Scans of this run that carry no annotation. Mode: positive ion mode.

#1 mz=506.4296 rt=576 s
<peaks>
85.1068 : 50
113.1290 : 87
128.0315 : 44
183.2063 : 100
251.1285 : 71
265.1947 : 95
278.0555 : 46
283.0766 : 55
337.2301 : 50
389.2043 : 46
438.9774 : 74
445.8023 : 42
447.4648 : 54
467.1890 : 54
</peaks>

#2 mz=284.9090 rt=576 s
<peaks>
80.9494 : 28
116.9734 : 19
133.0849 : 25
169.0748 : 23
215.8866 : 35
216.9004 : 24
220.8723 : 25
228.1244 : 49
233.9012 : 100
234.9044 : 25
243.8856 : 62
244.9030 : 20
261.8955 : 88
263.8899 : 23
</peaks>

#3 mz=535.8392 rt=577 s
<peaks>
172.8612 : 29
274.8041 : 47
276.9606 : 12
282.2811 : 22
318.7911 : 42
319.8008 : 19
363.7944 : 33
379.7794 : 12
408.7839 : 24
409.7924 : 13
426.7998 : 19
471.7940 : 35
489.8112 : 100
512.9406 : 14
</peaks>

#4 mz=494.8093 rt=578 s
<peaks>
200.8725 : 21
231.0329 : 22
244.8220 : 20
274.8059 : 52
284.8266 : 25
303.1323 : 23
318.8015 : 36
329.9148 : 19
381.8026 : 53
409.7858 : 22
423.7502 : 19
454.7215 : 24
471.7921 : 36
489.8068 : 100
</peaks>

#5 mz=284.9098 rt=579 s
<peaks>
136.0737 : 15
215.8879 : 36
217.8891 : 16
220.8676 : 13
228.1219 : 53
228.9164 : 14
230.8658 : 19
233.9013 : 28
243.8837 : 100
245.8877 : 15
256.9149 : 14
261.8905 : 75
279.9062 : 14
279.9463 : 15
</peaks>

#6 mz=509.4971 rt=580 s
<peaks>
85.0986 : 19
203.0255 : 20
226.2202 : 34
254.2488 : 60
271.2445 : 16
281.2962 : 31
282.2758 : 54
299.3022 : 30
385.8955 : 21
470.3918 : 17
485.8191 : 21
486.8145 : 15
491.4432 : 17
509.5021 : 100
</peaks>

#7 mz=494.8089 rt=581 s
<peaks>
183.2075 : 35
228.1057 : 39
228.1240 : 36
246.8057 : 61
274.7879 : 48
318.7948 : 100
361.7891 : 32
403.8158 : 35
408.7950 : 57
470.8069 : 33
471.8032 : 57
487.8182 : 41
489.8095 : 59
492.1572 : 34
</peaks>

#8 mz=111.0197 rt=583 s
<peaks>
83.9970 : 100
88.0032 : 85
101.0117 : 23
</peaks>

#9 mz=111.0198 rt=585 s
<peaks>
100.9538 : 50
111.0186 : 100
</peaks>

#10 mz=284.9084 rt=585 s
<peaks>
173.1511 : 33
174.8607 : 35
174.8830 : 23
192.8635 : 20
215.8877 : 54
228.1198 : 37
230.8693 : 24
233.9018 : 43
243.8869 : 40
245.0564 : 19
251.9130 : 21
261.8959 : 100
262.8933 : 28
283.2215 : 20
</peaks>

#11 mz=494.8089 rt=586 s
<peaks>
125.0835 : 38
198.1022 : 40
217.8053 : 40
243.9341 : 41
256.9766 : 37
274.7990 : 47
290.8004 : 41
298.3537 : 39
318.8019 : 100
319.8022 : 38
405.0471 : 44
426.8118 : 60
465.8030 : 41
489.8080 : 83
</peaks>

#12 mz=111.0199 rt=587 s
<peaks>
100.0119 : 66
111.0193 : 100
</peaks>

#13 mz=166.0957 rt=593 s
<peaks>
124.1407 : 2
166.0978 : 100
</peaks>

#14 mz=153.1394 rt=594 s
<peaks>
152.0607 : 11
152.0854 : 39
152.9154 : 3
153.0726 : 19
153.1031 : 7
153.1402 : 100
</peaks>

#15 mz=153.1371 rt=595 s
<peaks>
126.0897 : 9
133.9292 : 2
153.1408 : 100
</peaks>

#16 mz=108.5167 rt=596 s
<peaks>
108.0841 : 100
</peaks>

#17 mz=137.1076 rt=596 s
<peaks>
121.0754 : 10
137.1088 : 100
</peaks>

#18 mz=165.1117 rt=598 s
<peaks>
84.9603 : 13
108.0791 : 6
119.9745 : 7
120.0397 : 2
122.0703 : 16
124.0853 : 14
125.9886 : 12
128.9596 : 9
143.9981 : 13
148.0816 : 17
149.0877 : 8
156.9799 : 8
165.1153 : 100
</peaks>

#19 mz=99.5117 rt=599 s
<peaks>
74.9382 : 4
78.9986 : 42
84.0013 : 8
84.9939 : 9
87.0047 : 25
88.0043 : 100
89.0025 : 46
91.0062 : 15
96.0088 : 7
97.0101 : 57
98.0066 : 34
</peaks>

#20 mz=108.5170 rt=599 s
<peaks>
87.0051 : 49
89.0062 : 30
98.0142 : 100
99.9511 : 26
</peaks>

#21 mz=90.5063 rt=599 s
<peaks>
77.9966 : 13
78.9996 : 26
79.9959 : 4
82.9942 : 18
87.0034 : 35
88.0051 : 100
88.0783 : 5
88.9997 : 14
</peaks>

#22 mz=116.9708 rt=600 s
<peaks>
74.9362 : 25
83.9308 : 31
85.9519 : 14
99.9650 : 24
106.0194 : 32
106.9496 : 23
108.9632 : 39
113.9664 : 36
116.9682 : 100
</peaks>

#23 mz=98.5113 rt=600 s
<peaks>
74.9310 : 7
77.9997 : 52
82.9990 : 19
86.0042 : 13
87.0043 : 100
88.0047 : 17
90.0067 : 37
96.0092 : 23
97.0102 : 40
</peaks>

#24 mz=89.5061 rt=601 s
<peaks>
77.9984 : 27
78.9970 : 2
81.9401 : 5
82.9951 : 3
86.0046 : 4
87.0043 : 100
</peaks>

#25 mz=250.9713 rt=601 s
<peaks>
110.0690 : 13
115.9599 : 100
116.9603 : 13
149.9426 : 8
156.9908 : 10
168.8762 : 9
178.9917 : 18
186.9347 : 17
190.9457 : 11
204.9241 : 13
222.0856 : 23
226.8903 : 9
227.9557 : 47
245.9684 : 15
</peaks>

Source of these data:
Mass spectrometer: maXis
Run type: blank
Title: skin swabs
